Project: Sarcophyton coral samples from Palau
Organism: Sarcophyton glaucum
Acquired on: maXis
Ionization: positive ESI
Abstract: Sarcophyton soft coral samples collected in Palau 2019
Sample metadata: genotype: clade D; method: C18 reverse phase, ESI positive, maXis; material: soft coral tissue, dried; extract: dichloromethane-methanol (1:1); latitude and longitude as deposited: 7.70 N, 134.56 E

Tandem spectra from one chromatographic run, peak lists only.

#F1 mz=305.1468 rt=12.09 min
m/z,RelativeIntensity
133.078,40
145.080,36
161.110,33
212.220,36
305.145,999

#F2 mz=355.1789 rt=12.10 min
m/z,RelativeIntensity
123.018,75
158.942,62
262.073,76
311.338,64
339.185,56
353.156,146
353.352,58
355.180,999

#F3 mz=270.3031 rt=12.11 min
m/z,RelativeIntensity
100.084,17
102.100,30
114.103,26
119.060,16
121.077,19
131.063,18
156.157,16
170.171,31
181.060,15
184.185,33
186.203,388
187.206,56
226.237,226
227.240,32
230.127,41
231.115,15
254.238,24
268.257,20
268.284,18
270.302,999

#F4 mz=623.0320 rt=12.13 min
m/z,RelativeIntensity
99.017,40
289.934,48
290.917,52
331.946,48
351.951,59
353.947,68
393.965,142
395.957,36
413.969,97
415.968,124
455.984,132
457.975,41
475.990,132
477.986,314
478.996,34
540.004,741
541.007,88
558.016,264
559.025,42
623.032,999

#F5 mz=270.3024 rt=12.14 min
m/z,RelativeIntensity
69.040,16
83.055,13
100.049,13
100.087,18
102.102,41
111.092,16
148.067,24
170.169,22
171.095,12
184.071,12
184.186,25
186.203,399
187.206,46
189.094,13
198.204,12
226.237,261
227.243,33
230.127,29
231.130,15
254.235,21
268.248,47
270.303,999

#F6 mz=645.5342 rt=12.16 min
m/z,RelativeIntensity
97.073,26
121.076,46
126.006,25
135.094,33
256.250,33
262.239,83
264.256,717
265.259,151
280.252,306
281.256,56
500.479,116
501.485,41
502.495,980
503.499,371
504.502,65
518.489,116
519.494,47
520.506,999
521.509,394
522.513,71
627.525,43
628.530,28

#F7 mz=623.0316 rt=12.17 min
m/z,RelativeIntensity
289.932,51
331.947,77
351.950,51
353.946,35
393.962,191
395.962,36
413.974,111
415.966,103
455.981,166
457.979,46
475.992,165
477.985,283
540.003,799
541.011,93
558.014,243
559.017,42
623.031,999

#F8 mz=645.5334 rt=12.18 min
m/z,RelativeIntensity
93.042,23
97.074,25
121.077,51
126.007,30
135.094,47
256.250,35
262.240,74
264.255,909
265.258,200
280.252,330
281.253,69
500.480,131
501.483,48
502.495,982
503.499,382
504.502,55
518.489,136
519.494,44
520.506,999
521.510,390
522.512,71
627.525,45

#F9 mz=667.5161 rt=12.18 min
m/z,RelativeIntensity
101.944,26
129.979,196
147.991,999
148.997,23
158.943,40
166.002,29
226.935,46
502.498,26
520.503,21
540.476,100
541.481,36
542.489,829
543.493,282
544.497,69
558.485,125
559.489,38
560.501,841
561.504,372
562.504,55
665.500,100
667.515,977

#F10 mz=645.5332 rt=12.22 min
m/z,RelativeIntensity
95.059,26
97.074,27
121.076,43
126.008,30
135.094,29
256.251,28
262.240,81
264.255,733
265.258,153
280.251,307
281.254,60
500.480,165
501.483,54
502.495,971
503.499,402
504.501,71
518.490,153
519.492,72
520.506,999
521.509,384
522.515,66
627.524,52

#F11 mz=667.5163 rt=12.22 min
m/z,RelativeIntensity
101.944,39
129.979,200
147.991,999
148.997,24
158.943,24
226.936,40
264.256,21
540.473,94
541.477,30
542.489,694
543.492,253
544.494,38
558.485,123
559.489,57
560.500,755
561.505,259
562.513,32
622.027,48
665.502,140
667.516,912

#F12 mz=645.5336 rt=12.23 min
m/z,RelativeIntensity
95.058,35
97.075,33
121.077,35
126.007,37
135.095,39
256.251,55
262.241,120
264.256,886
265.258,165
280.252,360
281.255,77
500.479,165
501.483,64
502.495,999
503.498,385
504.502,68
518.490,163
519.494,69
520.506,923
521.509,345
522.515,73
627.521,41

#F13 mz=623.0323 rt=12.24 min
m/z,RelativeIntensity
289.933,47
331.944,85
351.951,54
353.948,35
393.963,157
413.970,81
415.966,83
455.984,137
457.978,42
475.989,154
477.986,279
540.004,744
541.006,90
558.015,238
623.032,999

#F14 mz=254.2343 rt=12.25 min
m/z,RelativeIntensity
69.040,65
83.058,99
92.921,48
105.047,63
115.937,200
117.936,61
131.036,64
133.950,54
157.038,49
169.859,52
174.841,84
193.178,73
207.869,54
210.202,92
210.867,85
212.221,999
213.100,54
213.226,111
233.884,82
254.232,116

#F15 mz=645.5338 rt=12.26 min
m/z,RelativeIntensity
83.056,33
95.058,36
121.077,46
135.092,36
256.251,49
262.241,139
263.243,33
264.256,856
265.258,178
280.251,323
281.254,81
500.479,240
501.482,100
502.495,994
503.499,403
504.504,74
518.490,230
519.494,70
520.505,999
521.509,444
522.513,96
627.524,39

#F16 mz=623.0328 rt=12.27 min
m/z,RelativeIntensity
289.932,48
290.915,36
331.944,77
351.950,68
373.957,38
393.964,152
413.970,101
415.968,93
455.982,156
457.981,40
475.990,164
477.985,270
540.004,807
541.007,91
558.016,233
623.032,999

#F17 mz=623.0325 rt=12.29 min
m/z,RelativeIntensity
269.923,43
289.933,71
290.916,43
291.928,39
331.944,102
351.951,84
352.937,38
353.949,51
393.964,208
395.958,36
413.970,122
415.966,105
455.983,197
457.978,64
475.990,204
477.986,366
478.982,41
540.005,916
541.007,109
558.015,295
559.019,37
623.032,999

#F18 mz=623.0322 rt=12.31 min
m/z,RelativeIntensity
269.925,36
289.931,54
290.914,41
291.926,36
331.944,107
351.951,63
353.947,37
373.957,38
393.964,189
395.959,41
413.970,125
415.966,122
455.983,172
457.980,58
475.989,190
477.986,322
540.004,839
541.006,84
558.015,280
623.032,999
